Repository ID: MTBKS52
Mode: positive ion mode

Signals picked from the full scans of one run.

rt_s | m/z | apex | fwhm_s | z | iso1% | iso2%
273 | 145.928 | 1.3e1 | 7 | - | - | -
274 | 158.006 | 3.0e1 | 3 | - | - | -
275 | 788.205 | 4.2e1 | 4 | - | - | -
275 | 480.227 | 4.1e1 | 5 | - | - | -
275 | 171.111 | 1.6e1 | 4 | - | - | -
276 | 141.959 | 3.8e1 | 4 | - | - | -
277 | 235.179 | 1.5e1 | 3 | - | - | -
278 | 130.970 | 4.1e1 | 5 | - | - | -
278 | 363.141 | 3.9e1 | 2 | - | - | -
278 | 163.129 | 3.7e1 | 5 | - | - | -
278 | 481.221 | 3.0e1 | 3 | - | - | -
279 | 611.154 | 4.1e1 | 4 | - | - | -
280 | 539.224 | 5.4e1 | 2 | - | - | -
280 | 137.059 | 5.7e1 | 3 | - | - | -
280 | 112.015 | 1.9e1 | 8 | - | - | -
281 | 609.177 | 5.5e1 | 9 | - | - | -
281 | 158.003 | 2.8e1 | 10 | - | - | -
281 | 788.202 | 6.1e1 | 4 | - | - | -
282 | 578.157 | 3.7e1 | 5 | - | - | -
282 | 561.159 | 2.4e1 | 3 | - | - | -
282 | 303.055 | 1.8e1 | 4 | - | - | -
282 | 148.049 | 5.5e1 | 3 | - | - | -
282 | 141.961 | 3.6e1 | 3 | - | - | -
282 | 318.177 | 3.5e1 | 3 | - | - | -
282 | 287.134 | 1.7e1 | 3 | - | - | -
283 | 289.987 | 3.7e1 | 3 | - | - | -
283 | 565.155 | 2.4e1 | 6 | - | - | -
283 | 263.092 | 4.0e1 | 2 | - | - | -
283 | 735.885 | 2.2e1 | 4 | - | - | -
284 | 111.019 | 3.8e1 | 34 | - | - | -
284 | 128.950 | 3.5e1 | 3 | - | - | -
284 | 157.998 | 2.0e1 | 5 | - | - | -
285 | 831.221 | 4.0e1 | 4 | - | - | -
285 | 533.199 | 2.4e1 | 3 | - | - | -
285 | 699.059 | 2.4e1 | 6 | - | - | -
285 | 448.100 | 6.9e1 | 3 | - | - | -
285 | 596.176 | 4.0e1 | 4 | - | - | -
285 | 950.094 | 1.8e1 | 2 | - | - | -
285 | 736.383 | 1.7e1 | 4 | - | - | -
285 | 102.091 | 1.3e1 | 6 | - | - | -
286 | 625.167 | 2.7e1 | 5 | - | - | -
286 | 625.180 | 4.5e1 | 4 | - | - | -
287 | 344.247 | 4.8e1 | 4 | - | - | -
287 | 552.311 | 2.1e1 | 3 | - | - | -
287 | 110.018 | 1.6e1 | 9 | - | - | -
288 | 343.110 | 2.0e1 | 4 | - | - | -
288 | 102.016 | 1.8e1 | 7 | - | - | -
288 | 325.108 | 1.3e1 | 4 | - | - | -
289 | 186.957 | 3.0e1 | 6 | - | - | -
290 | 128.950 | 3.2e1 | 7 | - | - | -
291 | 552.215 | 1.4e1 | 4 | - | - | -
291 | 375.007 | 5.0e1 | 3 | - | - | -
291 | 428.064 | 2.8e1 | 4 | - | - | -
291 | 678.088 | 2.5e1 | 5 | - | - | -
291 | 758.343 | 2.4e1 | 5 | - | - | -
292 | 165.055 | 5.5e1 | 3 | - | - | -
292 | 855.125 | 5.4e1 | 3 | - | - | -
292 | 800.187 | 4.1e1 | 4 | - | - | -
292 | 209.150 | 2.8e1 | 2 | - | - | -
293 | 1541.399 | 7.7e1 | 4 | 1 | 84 | -
293 | 1595.344 | 5.5e1 | 5 | - | - | -
293 | 211.128 | 3.5e1 | 3 | - | - | -
293 | 413.057 | 3.0e1 | 4 | - | - | -
293 | 565.160 | 2.7e1 | 4 | - | - | -
293 | 649.073 | 2.7e1 | 4 | - | - | -
294 | 824.119 | 7.7e1 | 5 | - | - | -
294 | 793.186 | 6.1e1 | 5 | - | - | -
294 | 648.068 | 3.8e1 | 4 | - | - | -
294 | 827.141 | 3.1e1 | 3 | - | - | -
294 | 341.138 | 1.9e1 | 3 | - | - | -
295 | 625.169 | 3.9e1 | 4 | - | - | -
295 | 525.128 | 2.4e1 | 5 | - | - | -
295 | 626.281 | 2.9e1 | 2 | - | - | -
295 | 403.159 | 1.5e1 | 3 | - | - | -
296 | 130.965 | 4.8e1 | 5 | - | - | -
296 | 851.253 | 3.6e1 | 5 | - | - | -
297 | 225.075 | 6.3e1 | 4 | - | - | -
297 | 717.194 | 2.6e1 | 4 | - | - | -
298 | 158.001 | 2.9e1 | 7 | - | - | -
298 | 625.159 | 1.6e1 | 5 | - | - | -
298 | 219.102 | 1.5e1 | 4 | - | - | -
299 | 355.116 | 6.8e1 | 3 | - | - | -
299 | 128.953 | 4.3e1 | 6 | - | - | -
300 | 624.269 | 4.5e1 | 4 | - | - | -
300 | 195.069 | 1.4e1 | 3 | - | - | -
301 | 700.171 | 5.2e1 | 4 | - | - | -
301 | 141.960 | 4.4e1 | 19 | - | - | -
301 | 594.264 | 6.4e1 | 8 | - | - | -
302 | 130.967 | 4.7e1 | 18 | - | - | -
302 | 189.087 | 4.6e1 | 4 | - | - | -
302 | 638.188 | 4.6e1 | 4 | - | - | -
302 | 111.980 | 1.6e1 | 10 | - | - | -
303 | 493.123 | 5.0e1 | 4 | - | - | -
303 | 565.158 | 4.8e1 | 2 | - | - | -
303 | 661.179 | 2.6e1 | 4 | - | - | -
303 | 540.255 | 2.3e1 | 5 | - | - | -
303 | 642.021 | 1.5e1 | 4 | - | - | -
303 | 709.153 | 1.4e1 | 3 | - | - | -
304 | 331.082 | 4.6e1 | 4 | - | - | -
304 | 701.182 | 4.1e1 | 7 | - | - | -
